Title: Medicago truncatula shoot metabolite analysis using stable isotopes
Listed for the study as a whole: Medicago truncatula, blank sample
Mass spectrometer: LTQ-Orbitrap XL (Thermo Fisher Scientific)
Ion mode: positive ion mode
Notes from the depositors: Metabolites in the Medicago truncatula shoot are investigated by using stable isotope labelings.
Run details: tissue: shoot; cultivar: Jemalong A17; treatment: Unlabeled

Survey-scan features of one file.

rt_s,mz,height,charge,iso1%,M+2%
3099,375.269,1.1e5,-,-,-
3099,1008.461,1.0e5,1,43,-
3099,364.234,9.6e4,-,-,-
3103,973.552,1.3e5,1,53,21
3103,996.628,1.1e5,1,72,-
3103,806.580,1.1e5,1,42,-
3103,436.255,1.0e5,-,-,-
3106,868.580,1.0e5,1,52,-
3112,732.564,1.2e5,1,45,-
3112,378.359,1.1e5,1,22,-
3114,1019.221,2.7e5,1,91,73
3114,133.061,2.0e5,-,-,-
3114,845.483,1.7e5,1,52,-
3114,701.411,1.2e5,-,-,-
3123,888.440,1.7e5,1,42,12
3123,399.396,1.7e5,1,28,-
3125,829.509,5.5e5,1,49,13
3125,824.554,1.4e5,1,45,-
3132,908.409,2.7e5,1,52,20
3132,719.625,2.1e5,-,-,-
3132,885.333,1.3e5,1,50,-
3134,732.601,1.0e5,1,43,-
3136,450.322,5.1e5,1,29,-
3136,734.616,2.8e5,1,47,11
3136,474.395,1.5e5,1,25,-
3139,717.609,6.4e5,-,-,-
3139,483.346,4.4e5,1,31,4
3139,443.353,4.2e5,1,35,-
3155,952.304,1.5e5,1,65,55
3155,733.479,9.7e4,-,-,-
3162,850.570,3.5e5,1,45,12
3162,827.494,3.4e5,1,48,11
3164,582.209,3.9e5,1,35,25
3164,843.468,1.0e5,1,45,-
3166,575.107,2.5e5,-,-,-
3166,554.178,1.5e5,1,30,24
3166,371.102,1.1e5,-,-,-
3166,113.247,1.0e5,-,-,-
3166,711.520,9.7e4,-,-,-
3176,1005.245,3.9e5,1,56,-
